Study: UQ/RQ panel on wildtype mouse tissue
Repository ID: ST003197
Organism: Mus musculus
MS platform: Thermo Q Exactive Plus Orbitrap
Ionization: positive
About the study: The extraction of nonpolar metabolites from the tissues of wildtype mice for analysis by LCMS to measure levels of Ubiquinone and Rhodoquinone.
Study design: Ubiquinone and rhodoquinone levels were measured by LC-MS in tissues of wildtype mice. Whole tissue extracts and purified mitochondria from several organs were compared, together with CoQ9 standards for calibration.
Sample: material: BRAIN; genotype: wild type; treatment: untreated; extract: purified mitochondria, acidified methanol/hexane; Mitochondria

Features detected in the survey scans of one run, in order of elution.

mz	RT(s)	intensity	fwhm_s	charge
775.576	41	2.4e4	1	-
603.286	41	2.9e4	2	-
931.603	41	2.7e4	2	-
876.532	41	6.8e4	2	-
864.558	41	2.4e4	2	-
862.514	41	2.3e4	1	-
838.559	42	9.6e4	3	-
602.279	42	7.6e4	5	-
792.249	42	4.5e4	14	-
674.505	42	2.8e4	2	-
708.512	42	2.3e4	1	-
822.640	42	3.3e4	11	-
646.240	42	2.9e4	2	-
638.166	42	2.3e4	2	-
616.185	42	8.0e4	2	1
621.214	42	4.1e4	2	1
611.252	42	2.3e4	1	-
757.557	42	6.6e4	8	-
626.217	42	5.9e4	2	-
833.582	42	3.6e4	6	-
857.590	42	2.9e4	2	-
624.197	42	2.7e4	2	-
862.637	42	2.4e4	6	-
872.714	42	2.4e4	12	1
762.218	42	2.3e4	64	-
753.581	42	8.0e4	12	-
832.590	42	7.9e4	8	-
902.746	42	5.9e4	121	1
648.198	42	5.3e4	2	1
632.227	42	3.9e4	2	1
618.241	42	3.0e4	1	-
858.732	42	2.8e4	10	-
838.679	42	2.4e4	3	1
610.244	43	6.4e4	2	-
802.697	43	6.4e4	89	-
927.756	43	5.9e4	121	1
764.615	43	5.0e4	11	-
898.734	43	4.0e4	15	1
841.572	43	3.2e4	2	-
625.206	43	2.9e4	1	-
833.725	43	2.6e4	6	-
886.730	43	2.5e4	6	-
922.725	43	2.5e4	3	1
688.197	43	2.4e4	147	-
864.637	43	2.4e4	3	-
703.570	43	2.3e4	9	-
878.572	43	9.6e4	28	1
854.573	43	7.7e4	38	-
934.541	43	5.6e4	144	-
950.756	43	2.9e4	11	-
856.588	43	5.7e4	9	-
748.609	43	5.6e4	15	-
837.683	43	4.0e4	1	-
804.559	43	3.8e4	11	-
914.602	43	2.4e4	1	-
796.583	43	5.2e4	2	-
774.610	43	5.1e4	2	1
800.641	43	2.3e4	3	-
903.574	43	4.1e4	1	-
875.738	43	4.0e4	50	-
924.741	43	2.8e4	13	-
600.510	43	2.8e4	1	-
908.643	44	4.0e4	4	-
877.555	44	3.8e4	3	-
852.517	44	3.3e4	1	-
913.580	44	6.1e4	184	1
957.525	44	3.6e4	12	-
624.508	44	2.9e4	18	-
603.282	44	2.5e4	3	-
876.538	44	7.4e4	33	-
885.545	44	6.8e4	208	-
902.565	44	6.5e4	65	-
965.490	44	2.5e4	4	-
891.603	44	2.5e4	3	-
880.600	44	1.0e5	183	-
900.557	44	6.2e4	26	-
761.218	44	4.6e4	216	-
925.515	44	8.9e4	5	-
863.559	44	5.6e4	52	1
826.565	44	4.4e4	7	-
601.523	44	4.4e4	27	-
772.512	45	5.7e4	3	-
881.608	45	4.5e4	7	-
901.556	45	3.5e4	24	-
780.558	45	3.2e4	12	-
926.532	45	5.6e4	5	1
850.477	45	4.6e4	52	-
833.261	45	3.4e4	1	-
833.444	45	2.8e4	3	-
882.498	45	2.9e4	2	-
935.551	45	2.8e4	9	-
949.515	45	3.9e4	5	1
831.514	45	6.7e4	4	-
852.507	45	4.2e4	6	-
792.317	45	3.8e4	4	-
864.553	45	3.1e4	1	-
857.584	45	2.4e4	1	-
754.588	45	3.8e4	5	-
742.548	45	3.2e4	8	-
792.437	46	4.7e4	3	-
861.536	46	3.5e4	31	-
891.603	46	2.9e4	1	-
834.238	46	3.4e4	70	-
827.559	46	2.4e4	11	-
858.532	46	4.7e4	3	-
775.552	46	2.5e4	1	-
774.594	46	5.2e4	3	-
882.484	46	3.0e4	2	-
833.731	46	2.3e4	4	-
965.486	46	2.4e4	5	-
796.572	47	5.5e4	8	-
858.518	47	4.1e4	2	-
692.530	47	2.8e4	2	-
908.620	47	2.7e4	2	-
772.598	47	2.6e4	4	-
774.606	47	4.5e4	1	-
846.460	47	4.1e4	25	-
792.310	48	2.9e4	4	-
883.533	48	3.2e4	2	-
828.558	48	3.1e4	3	-
903.599	48	2.8e4	1	-
804.554	49	3.4e4	2	-
877.540	49	4.0e4	15	-
620.220	49	3.1e4	2	1
600.289	49	3.7e4	2	-
754.583	49	3.1e4	5	-
614.274	49	3.1e4	2	1
891.589	50	2.3e4	2	-
847.464	50	2.3e4	2	-
606.303	50	2.3e4	5	-
831.521	50	3.5e4	1	-
866.450	50	3.2e4	6	-
765.513	50	2.3e4	2	-
784.578	51	9.3e4	9	-
856.568	51	3.9e4	3	-
792.860	51	3.7e4	14	1
754.589	51	2.9e4	1	-
774.600	51	4.2e4	3	-
881.606	51	3.6e4	2	-
831.510	51	3.6e4	1	-
841.566	51	4.8e4	3	1
882.487	51	3.2e4	3	-
833.712	51	2.4e4	6	-
891.608	51	2.3e4	1	-
927.515	51	2.3e4	1	-
768.663	52	4.0e4	3	-
881.576	52	3.6e4	4	-
792.800	52	3.5e4	8	-
931.522	52	2.8e4	2	-
775.579	52	2.5e4	1	-
893.489	52	2.3e4	4	-
828.552	53	3.0e4	4	-
882.497	53	3.2e4	1	-
748.517	53	2.7e4	22	-
768.843	53	3.0e4	65	1
742.545	53	2.8e4	3	-
768.777	54	2.7e4	3	-
774.481	54	8.1e4	1	-
824.620	54	2.6e4	4	-
831.528	54	3.1e4	1	-
862.514	54	2.3e4	5	-
753.534	54	7.5e4	1	-
898.725	54	2.5e4	1	-
882.483	54	2.8e4	1	-
927.524	54	2.5e4	6	-
877.529	55	3.2e4	3	-
774.602	55	2.7e4	1	-
965.483	55	2.8e4	23	-
903.593	56	3.1e4	6	-
908.649	56	4.8e4	5	-
856.585	56	3.9e4	2	-
764.523	56	3.9e4	26	-
944.486	56	2.7e4	9	-
891.603	56	2.5e4	2	-
862.498	56	2.3e4	2	-
833.725	56	2.5e4	1	-
884.535	56	6.3e4	117	-
881.577	56	3.7e4	2	-
893.481	56	2.3e4	3	-
852.514	56	4.0e4	5	1
864.637	57	7.6e4	2	-
903.563	57	3.1e4	2	-
855.571	57	3.9e4	30	-
768.664	57	4.1e4	2	1
742.544	57	2.9e4	7	-
865.634	57	3.8e4	2	1
886.542	57	4.1e4	57	-
926.516	57	3.2e4	1	-
830.523	58	4.5e4	7	1
877.529	58	3.0e4	2	-
833.728	58	2.6e4	2	-
822.635	58	3.0e4	10	-
903.592	58	3.4e4	14	-
891.603	59	2.4e4	3	-
898.740	59	3.0e4	8	-
784.602	59	1.0e5	2	-
841.561	59	3.9e4	7	-
858.519	59	4.3e4	14	-
892.471	59	3.0e4	1	-
881.608	59	4.5e4	18	-
891.591	59	2.5e4	3	-
949.516	60	2.7e4	3	-
908.640	61	3.3e4	2	-
749.515	61	4.7e4	116	-
775.556	61	2.4e4	1	-
861.530	61	2.9e4	2	-
876.544	61	5.3e4	4	-
893.488	61	2.3e4	12	-
927.529	62	2.7e4	7	-
722.492	62	3.4e4	5	-
883.512	62	2.7e4	3	-
822.621	63	2.4e4	5	-
774.605	63	4.4e4	7	-
877.539	63	3.1e4	7	-
841.562	63	3.8e4	60	-
831.526	63	3.1e4	2	-
742.548	63	2.9e4	2	-
678.479	63	4.6e4	4	-
768.664	64	4.6e4	1	-
804.560	64	3.4e4	21	-
864.572	64	2.6e4	1	-
740.524	64	7.6e4	67	-
833.728	64	2.3e4	1	-
666.434	64	2.5e4	5	-
775.573	65	2.7e4	1	-
949.511	65	2.5e4	4	-
646.379	65	6.3e4	2	1
830.513	65	3.9e4	3	-
833.712	65	2.4e4	10	-
796.567	65	4.8e4	1	-
882.485	65	2.6e4	3	-
634.454	65	4.2e4	5	1
883.518	65	3.4e4	14	-
772.580	65	2.4e4	1	-
866.452	66	4.4e4	17	-
620.446	66	2.6e4	1	-
775.582	66	2.5e4	1	-
768.777	66	2.3e4	1	-
768.664	66	4.4e4	1	-
754.582	66	3.5e4	4	-
908.603	66	3.6e4	1	-
949.518	66	2.7e4	6	-
774.595	66	4.0e4	3	-
927.530	66	2.7e4	2	-
931.560	66	2.6e4	1	-
861.537	67	3.3e4	4	-
856.582	67	3.9e4	3	-
864.552	67	2.3e4	2	-
610.184	67	4.9e4	208	-
828.541	67	3.3e4	6	-
830.525	67	4.0e4	5	-
855.577	67	3.1e4	2	-
891.602	67	2.4e4	6	-
768.264	67	2.3e4	5	-
742.543	68	2.5e4	2	-
908.639	68	3.2e4	4	-
949.511	68	2.3e4	1	-
852.512	68	3.9e4	11	-
831.548	68	3.1e4	1	-
868.465	68	3.9e4	69	-
892.478	68	2.6e4	2	-
892.465	68	3.3e4	12	-
742.550	68	2.7e4	5	-
898.729	69	2.8e4	3	-
944.488	69	2.5e4	12	-
882.496	69	2.8e4	2	-
859.530	70	4.1e4	6	-
891.601	70	2.3e4	2	-
822.637	70	2.3e4	2	-
601.517	70	3.0e4	1	-
741.528	70	3.6e4	58	-
708.501	70	2.8e4	5	-
846.483	70	2.3e4	1	-
852.511	70	4.0e4	7	-
839.541	71	5.3e4	114	-
830.531	71	3.9e4	3	-
804.559	71	3.4e4	6	1
898.733	71	3.1e4	29	-
853.529	71	2.4e4	1	-
768.662	71	5.0e4	44	1
846.459	71	2.8e4	4	-
927.523	72	3.0e4	16	-
704.537	72	2.5e4	3	-
708.506	72	2.4e4	1	-
882.478	72	2.7e4	1	-
775.580	72	2.5e4	3	-
703.544	72	6.2e4	3	-
949.511	72	2.5e4	7	-
742.542	72	2.5e4	2	-
859.525	72	4.1e4	8	-
754.576	72	3.5e4	1	-
772.583	72	2.8e4	6	-
774.604	73	4.4e4	4	-
828.534	73	2.8e4	1	-
856.580	73	3.4e4	1	-
708.501	73	2.9e4	6	-
891.601	73	2.6e4	8	-
892.484	73	2.7e4	4	-
726.347	73	2.3e4	2	-
931.604	73	2.6e4	1	-
698.319	73	2.4e4	3	-
742.547	74	2.5e4	6	-
772.595	74	2.6e4	3	-
775.561	74	2.4e4	2	-
892.651	74	4.6e4	1	-
615.484	75	3.4e4	3	-
931.578	75	2.4e4	1	-
864.555	75	2.3e4	4	-
846.460	75	2.4e4	3	-
931.594	76	2.7e4	2	-
882.481	76	2.7e4	10	-
796.582	76	4.4e4	1	-
774.597	76	4.0e4	1	-
832.592	76	3.4e4	2	-
903.591	76	3.0e4	1	-
828.539	76	2.9e4	4	-
860.518	76	4.7e4	68	-
876.525	76	4.5e4	5	-
848.634	76	8.5e4	3	1
730.572	76	3.2e4	5	-
883.524	76	2.7e4	1	-
876.538	77	4.7e4	1	-
763.340	77	2.3e4	2	1
758.383	77	3.6e4	2	-
881.580	77	3.7e4	3	-
856.562	77	3.6e4	1	-
830.535	77	4.0e4	1	-
852.509	77	3.2e4	3	-
855.569	77	3.0e4	18	-
768.777	77	2.8e4	35	-
877.525	77	2.5e4	3	-
903.562	78	2.5e4	2	-
848.641	78	3.4e4	1	-
831.535	78	2.8e4	2	-
645.466	79	2.4e4	3	-
805.607	79	5.5e4	3	-
864.553	79	2.3e4	2	-
892.467	79	2.5e4	5	-
927.528	79	2.5e4	2	-
877.541	79	2.3e4	2	-
772.581	79	2.3e4	3	-
832.243	79	4.9e4	218	-
775.573	79	2.6e4	4	-
848.615	79	2.3e4	1	-
774.606	79	3.8e4	4	-
828.533	79	3.4e4	5	-
856.565	79	2.9e4	1	-
903.564	80	2.3e4	3	-
623.500	80	2.9e4	3	-
796.572	80	4.9e4	20	-
908.604	80	3.9e4	16	-
774.589	80	4.8e4	1	-
852.512	80	3.3e4	8	-
606.550	80	3.2e4	58	-
883.514	81	2.7e4	3	-
846.463	81	3.4e4	4	-
708.499	81	2.9e4	18	1
876.541	81	4.3e4	3	-
818.451	81	6.6e4	2	1
823.398	81	3.4e4	1	-
830.552	81	4.3e4	4	-
774.605	81	4.0e4	3	-
861.534	82	3.3e4	19	-
877.533	82	2.5e4	4	-
856.584	82	2.9e4	2	-
864.551	82	2.6e4	7	-
772.582	82	2.4e4	1	1
859.527	82	4.1e4	12	-
866.450	83	3.5e4	16	-
680.474	83	2.6e4	6	-
876.529	83	4.2e4	3	-
891.600	83	2.7e4	4	-
892.481	83	2.3e4	1	-
832.583	83	3.9e4	1	-
772.600	84	2.7e4	2	-
632.641	84	2.3e4	1	-
833.710	84	2.3e4	9	-
950.728	84	2.3e4	3	-
828.552	85	3.0e4	2	-
931.519	85	2.9e4	1	-
748.624	85	4.7e4	4	-
859.533	85	3.5e4	2	-
882.494	85	2.6e4	2	-
774.582	86	4.0e4	2	-
931.582	86	2.5e4	1	-
908.635	86	3.6e4	3	-
828.536	86	3.0e4	4	1
877.528	86	2.6e4	5	-
943.488	87	3.0e4	12	-
855.568	87	2.6e4	8	-
862.630	88	3.3e4	3	-
858.518	88	4.8e4	62	-
935.542	88	2.4e4	23	-
611.186	88	3.2e4	201	-
742.546	88	2.3e4	8	-
903.565	89	2.6e4	1	-
828.549	89	2.7e4	1	-
862.657	89	6.2e4	3	-
831.547	89	2.9e4	1	-
879.569	89	2.3e4	3	-
